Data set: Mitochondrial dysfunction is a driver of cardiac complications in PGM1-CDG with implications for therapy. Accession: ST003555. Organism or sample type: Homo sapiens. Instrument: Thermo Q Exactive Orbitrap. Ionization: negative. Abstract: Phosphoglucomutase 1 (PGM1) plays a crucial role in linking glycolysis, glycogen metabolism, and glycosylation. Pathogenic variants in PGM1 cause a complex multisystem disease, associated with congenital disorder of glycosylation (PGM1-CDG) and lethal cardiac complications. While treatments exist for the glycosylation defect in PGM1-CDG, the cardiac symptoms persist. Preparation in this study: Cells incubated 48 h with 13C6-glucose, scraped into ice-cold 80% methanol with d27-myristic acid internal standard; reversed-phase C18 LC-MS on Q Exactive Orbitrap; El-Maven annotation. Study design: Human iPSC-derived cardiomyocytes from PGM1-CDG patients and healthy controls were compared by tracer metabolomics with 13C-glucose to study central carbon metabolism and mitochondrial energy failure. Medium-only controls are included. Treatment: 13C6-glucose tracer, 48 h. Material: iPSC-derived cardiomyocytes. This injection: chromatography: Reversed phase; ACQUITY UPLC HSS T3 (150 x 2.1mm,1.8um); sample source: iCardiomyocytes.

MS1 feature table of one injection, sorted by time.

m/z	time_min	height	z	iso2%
507.344	23.35	5.2e5	1	-
527.407	23.38	5.7e5	-	-
438.286	23.39	6.6e5	-	-
130.944	23.40	1.6e7	-	-
313.212	23.40	2.0e6	1	-
300.144	23.40	5.9e5	-	-
271.155	23.41	2.2e6	1	-
314.196	23.41	1.4e6	-	-
450.297	23.41	6.8e5	-	-
528.329	23.41	5.6e5	-	-
281.186	23.43	6.4e5	-	-
338.269	23.45	5.1e5	-	-
228.160	23.47	6.9e6	1	-
223.145	23.47	5.3e6	1	-
509.360	23.47	7.4e5	1	-
379.296	23.51	2.1e6	1	-
282.207	23.52	4.1e6	1	-
252.160	23.52	1.3e6	-	-
241.192	23.52	8.9e5	-	-
301.212	23.53	1.8e6	-	-
130.944	23.54	1.5e7	-	-
139.076	23.57	7.1e6	1	-
230.139	23.57	7.0e5	-	-
130.944	23.58	1.5e7	1	-
116.928	23.58	8.9e6	-	-
85.030	23.58	1.2e6	-	-
127.113	23.60	1.1e6	-	-
314.160	23.61	1.2e6	-	-
264.196	23.61	7.1e5	-	-
221.129	23.61	5.5e5	-	-
196.098	23.62	2.8e6	-	-
253.155	23.62	2.5e6	1	-
355.259	23.62	9.4e5	1	-
199.097	23.63	6.1e5	-	-
130.944	23.65	1.6e7	-	-
206.118	23.65	1.3e6	-	-
342.227	23.67	3.0e6	1	-
510.391	23.67	7.8e5	1	-
383.254	23.67	5.7e5	-	-
226.139	23.68	6.0e5	-	-
329.207	23.69	8.6e5	-	-
329.244	23.69	6.7e5	-	-
319.215	23.69	5.5e5	-	-
343.259	23.70	8.5e6	1	2
283.238	23.70	1.4e6	1	-
295.202	23.70	1.1e6	-	-
226.152	23.70	5.4e5	-	-
411.322	23.73	2.3e6	1	-
296.186	23.74	2.3e6	1	-
354.283	23.74	8.6e5	-	-
523.339	23.74	6.7e5	1	-
455.312	23.77	2.2e6	1	-
212.165	23.78	9.2e6	1	-
207.150	23.78	3.3e6	1	-
224.165	23.78	1.6e6	-	-
200.165	23.78	6.3e5	-	-
197.118	23.79	6.8e5	-	-
340.212	23.80	5.4e6	1	-
214.145	23.83	4.0e6	1	-
220.098	23.84	5.1e5	-	-
270.134	23.85	8.1e6	1	-
199.134	23.87	8.7e5	-	-
255.072	23.88	6.7e5	-	-
213.113	23.91	1.1e7	1	-
169.123	23.91	1.5e6	-	-
243.171	23.91	6.8e5	-	-
510.329	23.91	5.6e5	-	-
328.176	23.92	5.9e5	-	-
467.313	23.93	1.1e6	1	-
370.259	23.93	8.4e5	-	-
287.197	23.93	6.9e5	-	-
541.422	23.93	5.7e5	1	-
223.020	23.94	1.8e6	-	-
130.944	23.95	1.7e7	-	-
300.181	23.95	1.4e7	1	-
240.160	23.95	1.3e7	1	-
116.928	23.95	9.7e6	-	-
215.129	23.95	3.5e6	-	-
222.150	23.95	2.9e6	1	-
286.165	23.95	1.9e6	1	-
123.082	23.95	1.4e6	-	-
180.103	23.95	7.2e5	-	-
182.118	23.96	1.1e6	-	-
224.093	23.97	7.1e5	-	-
169.048	23.98	7.6e5	-	-
282.170	23.99	2.6e6	1	-
129.092	24.00	1.6e6	-	-
270.091	24.00	1.4e6	-	-
242.133	24.00	1.2e6	-	-
370.186	24.00	8.2e5	-	-
272.150	24.00	6.6e5	-	-
357.238	24.00	6.4e5	-	-
242.175	24.01	8.4e6	1	-
483.307	24.01	2.1e6	1	-
485.287	24.04	3.7e6	-	-
324.142	24.04	3.3e6	1	-
243.136	24.04	7.0e5	-	-
130.944	24.05	1.3e7	-	-
342.064	24.05	2.3e6	1	-
127.001	24.05	1.7e6	-	-
170.155	24.06	6.7e6	1	-
452.214	24.06	2.2e6	-	-
485.323	24.06	9.2e5	-	-
250.181	24.06	6.9e5	-	-
254.176	24.06	5.9e5	-	-
113.022	24.06	5.2e5	-	-
486.290	24.07	9.2e5	-	-
130.944	24.09	1.5e7	-	-
253.192	24.10	3.3e6	1	-
208.134	24.10	2.9e6	-	-
366.262	24.10	1.1e6	1	-
242.134	24.10	1.0e6	-	-
198.150	24.11	1.2e6	-	-
223.095	24.11	9.4e5	-	-
141.092	24.12	1.7e7	-	-
494.334	24.12	7.3e5	-	-
241.156	24.14	7.1e5	-	-
294.170	24.15	3.9e6	1	-
526.165	24.15	1.1e6	1	-
242.146	24.15	8.9e5	-	-
274.202	24.16	3.9e6	1	-
223.145	24.16	3.0e6	1	-
283.103	24.16	1.3e6	-	-
169.017	24.16	6.6e5	-	-
270.207	24.17	1.3e6	1	-
251.132	24.17	1.3e6	-	-
208.098	24.17	8.9e5	-	-
268.191	24.18	2.2e6	1	-
142.124	24.18	2.1e6	-	-
130.944	24.19	1.7e7	-	-
209.067	24.19	2.8e6	1	6
328.212	24.19	2.3e6	1	-
269.088	24.20	1.6e7	-	-
330.228	24.20	1.9e6	-	-
271.085	24.20	1.1e6	-	-
337.285	24.20	1.0e6	1	-
270.087	24.20	1.6e6	-	-
385.306	24.21	3.0e6	1	-
73.029	24.22	1.6e7	-	-
298.201	24.22	5.9e6	1	-
358.222	24.22	8.5e5	1	-
397.307	24.22	7.8e5	-	-
302.196	24.24	2.3e6	1	-
511.412	24.26	5.6e5	-	-
270.171	24.27	4.5e6	1	-
132.923	24.27	4.3e6	-	-
226.137	24.27	3.4e6	-	-
437.222	24.27	2.0e6	1	-
297.181	24.27	1.6e6	-	-
491.274	24.27	8.5e5	-	-
552.438	24.27	5.5e5	-	-
100.934	24.28	8.5e6	-	-
469.328	24.28	2.5e6	1	-
521.323	24.28	9.5e5	-	-
439.281	24.28	5.6e5	-	-
509.323	24.28	5.2e5	-	-
308.147	24.29	1.5e7	1	-
455.312	24.29	2.3e6	1	-
495.344	24.29	1.2e6	1	-
513.318	24.29	6.1e5	-	-
418.262	24.29	5.7e5	-	-
469.292	24.30	4.6e6	1	-
385.270	24.30	1.9e6	-	-
497.359	24.30	1.4e6	1	-
126.129	24.31	2.5e6	-	-
441.333	24.31	7.8e5	1	-
264.118	24.31	7.1e5	-	-
557.282	24.31	5.6e5	-	-
284.103	24.31	5.1e5	-	-
436.219	24.32	1.4e7	1	8
116.928	24.32	1.2e7	-	-
227.142	24.32	5.4e6	1	-
132.923	24.32	4.2e6	-	-
541.349	24.32	9.1e5	-	-
439.317	24.32	7.3e5	-	-
450.234	24.32	6.9e5	-	-
226.608	24.32	6.8e5	-	-
212.075	24.33	1.6e7	-	-
211.153	24.33	1.3e7	-	-
128.108	24.33	6.7e6	-	-
182.155	24.33	3.4e6	1	-
324.121	24.33	1.4e6	1	-
322.132	24.33	1.3e6	1	-
510.391	24.33	9.9e5	1	-
386.254	24.33	7.6e5	-	-
225.683	24.33	6.7e5	-	-
481.292	24.33	5.4e5	-	-
326.069	24.34	2.6e6	1	-
77.674	24.34	5.5e5	-	-
724.411	24.35	3.5e6	1	12
262.121	24.35	1.2e6	-	-
566.454	24.35	8.5e5	1	-
225.157	24.35	6.7e5	-	-
226.139	24.36	1.1e7	-	-
477.285	24.36	1.4e6	-	-
132.943	24.36	6.9e5	-	-
429.260	24.36	5.5e5	-	-
380.077	24.36	5.4e5	-	-
170.115	24.36	5.2e5	-	-
210.144	24.37	1.2e6	-	-
453.310	24.37	1.2e6	1	-
284.150	24.37	9.8e5	-	-
526.358	24.37	6.7e5	-	-
129.111	24.37	5.1e5	-	-
87.009	24.38	2.3e6	-	-
437.222	24.38	2.2e6	-	-
210.143	24.38	2.1e6	-	-
493.328	24.38	1.0e6	-	-
132.923	24.39	4.7e6	-	-
116.921	24.39	4.6e6	-	-
467.312	24.40	2.7e6	1	-
226.180	24.40	1.3e6	-	-
226.234	24.40	9.6e5	-	-
258.170	24.40	1.7e6	-	-
227.139	24.40	6.0e5	-	-
124.040	24.41	7.1e5	-	-
524.370	24.41	5.5e5	-	-
226.151	24.42	6.6e6	1	-
226.154	24.42	2.3e6	-	-
75.034	24.42	6.0e5	-	-
126.129	24.43	2.5e6	-	-
226.155	24.43	1.2e6	-	-
133.924	24.43	6.2e5	-	-
117.925	24.43	5.2e5	-	-
74.033	24.44	3.3e6	-	-
259.137	24.44	8.4e5	-	-
226.110	24.45	7.7e5	-	-
73.031	24.45	5.8e5	-	-
226.161	24.45	5.3e5	-	-
210.144	24.46	3.7e6	-	-
258.134	24.47	5.1e6	-	-
116.921	24.47	4.3e6	-	-
126.129	24.47	2.1e6	-	-
437.222	24.47	1.3e6	-	-
294.132	24.47	9.6e5	-	-
210.140	24.47	5.6e5	-	-
468.308	24.47	5.5e5	-	-
98.939	24.47	5.4e5	-	-
73.031	24.48	7.4e5	-	-
226.157	24.48	7.2e5	-	-
421.306	24.48	5.1e5	-	-
507.344	24.49	1.7e6	-	-
437.222	24.50	1.3e6	-	-
124.040	24.51	6.3e5	-	-
212.156	24.52	3.4e6	1	-
211.147	24.52	1.6e6	-	-
246.126	24.52	7.4e5	-	-
210.155	24.53	3.1e6	-	-
227.155	24.54	5.4e5	-	-
200.129	24.55	3.8e6	-	-
226.140	24.57	3.3e6	-	-
210.146	24.57	2.9e6	-	-
292.152	24.57	9.9e5	-	-
252.124	24.57	5.2e5	-	-
390.150	24.58	1.1e6	-	-
497.323	24.58	5.9e5	-	-
226.139	24.59	3.2e6	-	-
313.212	24.59	1.2e6	-	-
338.269	24.59	5.9e5	-	-
210.158	24.59	7.7e5	-	-
210.155	24.60	2.1e6	-	-
210.157	24.60	9.4e5	-	-
481.328	24.61	5.2e5	-	-
124.040	24.61	5.2e5	-	-
251.176	24.64	1.8e6	-	-
539.334	24.64	8.5e5	1	-
212.165	24.66	4.2e6	1	-
525.355	24.66	2.0e6	-	-
347.233	24.67	1.1e6	1	-
574.386	24.67	9.8e5	1	-
471.307	24.67	7.9e5	-	-
191.108	24.67	6.8e5	-	-
142.124	24.68	5.3e6	1	-
244.155	24.68	1.9e6	-	-
286.238	24.69	5.1e5	-	-
509.360	24.71	4.8e6	1	-
312.127	24.71	2.1e6	1	-
342.227	24.73	1.0e7	1	-
240.124	24.73	1.2e6	1	-
234.975	24.73	1.2e6	-	-
235.973	24.73	5.9e5	-	-
131.944	24.74	2.5e6	-	-
183.139	24.74	1.3e6	-	-
128.950	24.74	1.1e6	-	-
227.129	24.75	1.6e7	1	-
282.170	24.75	2.6e6	-	-
310.165	24.75	1.6e6	1	-
454.281	24.76	7.8e5	-	-
370.186	24.76	5.5e5	-	-
184.134	24.78	5.3e6	1	-
266.139	24.78	8.5e5	-	-
210.145	24.79	1.1e6	-	-
166.124	24.79	8.9e5	-	-
140.144	24.79	5.9e5	-	-
237.160	24.79	5.7e5	-	-
285.181	24.79	5.3e5	-	-
340.139	24.80	5.2e5	-	-
229.144	24.80	1.0e7	1	-
511.339	24.80	2.5e6	1	-
456.296	24.80	5.2e5	-	-
319.215	24.81	7.0e5	-	-
340.284	24.81	5.2e5	-	-
344.207	24.82	3.2e6	1	-
238.145	24.82	2.0e6	-	-
510.391	24.82	2.0e6	1	-
343.259	24.83	1.2e7	1	2
283.238	24.83	2.3e6	-	-
199.134	24.83	9.9e5	-	-
330.191	24.86	6.6e5	-	-
242.176	24.87	6.1e6	1	-
115.920	24.87	1.2e6	-	-
238.108	24.87	9.1e5	-	-
138.092	24.87	6.5e5	-	-
156.106	24.87	5.6e5	-	-
312.200	24.89	3.0e6	-	-
243.171	24.91	2.3e6	1	-
296.150	24.92	9.2e5	-	-
289.165	24.92	8.4e5	-	-
312.181	24.93	3.5e6	1	-
523.339	24.93	1.4e6	1	-
352.157	24.93	6.1e5	-	-
483.307	24.93	5.7e5	-	-
210.146	24.94	1.0e6	-	-
236.096	24.95	8.9e5	-	-
142.087	24.95	6.4e5	-	-
356.207	24.96	3.0e6	1	-
100.077	24.96	8.8e5	-	-
298.165	24.97	1.1e6	-	-
256.119	24.99	6.6e5	-	-
141.092	25.01	1.5e7	-	-
213.149	25.01	1.1e6	-	-
228.160	25.02	1.4e7	1	-
132.923	25.02	4.9e6	-	-
159.103	25.02	6.3e6	-	-
116.928	25.03	1.2e7	-	-
116.921	25.03	5.0e6	-	-
268.155	25.03	4.8e6	1	-
227.176	25.03	2.7e6	-	-
272.186	25.03	2.1e6	-	-
258.171	25.03	9.7e5	-	-
407.254	25.07	6.6e5	-	-
347.233	25.08	1.5e6	1	-
256.155	25.09	1.2e7	1	-
574.386	25.09	7.1e5	1	-
354.191	25.10	2.6e6	1	-
225.149	25.10	1.2e6	-	-
130.944	25.11	1.7e7	-	-
223.095	25.11	4.0e6	-	-
367.296	25.13	1.2e6	1	-
142.095	25.14	6.1e6	1	-
254.176	25.14	6.0e6	1	-
116.928	25.15	1.2e7	-	-
369.275	25.16	5.7e5	-	-
214.181	25.17	1.7e6	-	-
87.009	25.18	4.8e6	-	-
255.171	25.18	6.2e5	-	-
153.092	25.19	1.1e6	-	-
209.118	25.19	7.8e5	-	-
187.134	25.19	5.3e5	-	-
295.202	25.21	1.3e7	1	-
303.228	25.21	2.3e6	-	-
522.355	25.21	2.0e6	1	-
239.176	25.21	1.3e6	1	-
183.139	25.22	1.2e6	-	-
285.218	25.23	5.6e5	-	-
155.002	25.24	1.4e6	-	-
252.160	25.25	1.3e6	-	-
284.150	25.25	1.9e6	1	-
208.101	25.25	6.4e5	-	-
201.149	25.26	6.7e5	-	-
284.186	25.28	2.8e6	1	-
239.129	25.28	6.8e5	-	-
295.154	25.28	6.5e5	-	-
160.106	25.28	5.5e5	-	-
340.212	25.30	6.5e6	1	-
209.106	25.30	1.2e6	-	-
264.160	25.30	8.2e5	-	-
143.108	25.31	1.3e7	1	-
372.202	25.31	6.4e5	-	-
219.143	25.33	6.5e5	-	-
328.248	25.34	6.1e5	-	-
98.061	25.35	4.5e6	-	-
303.192	25.35	1.8e6	-	-
243.171	25.35	1.7e6	1	-
151.076	25.35	6.6e5	-	-
296.186	25.36	1.2e7	1	-
301.212	25.36	1.6e6	1	-
241.192	25.36	1.2e6	-	-
288.181	25.37	5.7e6	1	-
411.322	25.37	9.3e5	1	-
425.338	25.38	1.4e7	1	3
297.218	25.38	1.7e6	1	-
207.150	25.38	1.5e6	1	-
226.181	25.39	2.1e6	1	-
312.127	25.39	1.5e6	1	-
154.124	25.40	1.0e6	-	-
536.371	25.41	7.4e5	-	-
521.360	25.42	7.1e5	1	-
606.485	25.42	6.1e5	1	-
399.286	25.43	8.6e5	-	-
